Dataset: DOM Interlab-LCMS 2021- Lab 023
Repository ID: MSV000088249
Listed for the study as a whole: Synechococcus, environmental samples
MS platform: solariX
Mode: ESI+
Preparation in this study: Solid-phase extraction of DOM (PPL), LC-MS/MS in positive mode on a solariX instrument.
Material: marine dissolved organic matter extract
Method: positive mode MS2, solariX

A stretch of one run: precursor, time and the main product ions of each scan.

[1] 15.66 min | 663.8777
Product m/z;Relative %
607.394;100
608.398;41
467.376;34
551.332;25
221.154;16
468.379;12
552.335;10
609.401;8
313.276;8
661.469;6
331.730;5
229.145;5
298.348;5
176.970;5
332.231;4

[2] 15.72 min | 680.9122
Product m/z;Relative %
663.457;100
664.461;51
665.464;13
221.154;8
663.479;7
663.436;7
607.394;6
311.260;4
333.242;4
664.483;4
664.439;3
663.424;3
663.491;3
608.398;3
483.371;3
331.730;2
442.356;2
666.467;2
285.244;2

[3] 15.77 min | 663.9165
Product m/z;Relative %
467.376;100
468.379;31
607.394;21
313.276;17
229.145;16
608.398;9
611.419;8
551.332;5
629.429;4
469.382;4
373.188;4
221.154;4
314.279;3
156.127;2
612.422;2
230.148;2

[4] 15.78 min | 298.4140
Product m/z;Relative %
229.145;100
176.970;20

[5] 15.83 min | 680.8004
Product m/z;Relative %
483.371;100
313.276;73
501.382;71
663.457;53
484.374;31
245.140;29
664.461;26
502.385;23
314.279;14
161.124;8
167.128;7
665.464;6
485.377;5
221.154;5
607.394;4
246.143;4
663.479;4
503.388;3
663.436;3

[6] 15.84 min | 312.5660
Product m/z;Relative %
167.128;100
245.228;45
229.143;36
246.143;35
245.140;30
263.238;30
176.970;30
299.259;28

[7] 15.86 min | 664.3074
Product m/z;Relative %
501.382;100
483.371;64
607.394;57
467.376;28
608.398;24
228.809;15
551.331;14
343.211;13
221.154;10
468.379;9
167.128;8
313.276;8
552.335;7
229.145;6
609.401;4
331.730;3
161.124;3
661.469;2
176.970;2
332.231;2
611.418;2

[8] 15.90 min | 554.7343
Product m/z;Relative %
371.103;100
372.102;25
355.072;17
373.100;16
372.108;9
223.065;5
356.071;4
299.064;3
374.099;2
357.069;2

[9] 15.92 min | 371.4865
Product m/z;Relative %
355.072;100
186.052;55
356.071;43
223.065;41
285.011;38
267.001;32
357.069;15
281.053;12
224.065;12
356.077;11
268.980;10
176.969;8

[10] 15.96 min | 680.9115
Product m/z;Relative %
663.457;100
664.461;50
481.392;16
665.464;13
313.276;9
221.154;8
663.479;7
663.435;7
227.814;7
482.395;6
607.394;6
243.161;5
499.402;5
483.371;4
664.439;3
664.482;3
663.424;3
663.491;3
341.720;3
355.284;2
331.730;2
666.467;2
500.405;2
608.398;2

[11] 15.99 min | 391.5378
Product m/z;Relative %
149.024;100
167.035;83
168.038;7
279.161;7
150.028;6

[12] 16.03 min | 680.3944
Product m/z;Relative %
663.457;100
414.272;62
664.461;50
665.464;12
221.154;9
481.391;9
663.479;7
171.006;7
663.436;7
607.394;6
664.483;3
664.439;3
482.395;3
313.276;3
663.491;3
663.424;3
415.273;3
243.161;3
301.143;3
499.402;2
227.814;2
331.730;2
608.398;2
666.467;2

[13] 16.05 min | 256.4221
Product m/z;Relative %
207.136;100
171.006;15
176.969;9

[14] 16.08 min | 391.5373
Product m/z;Relative %
149.024;100
167.035;92
168.038;8
279.161;8
150.028;5
267.852;3
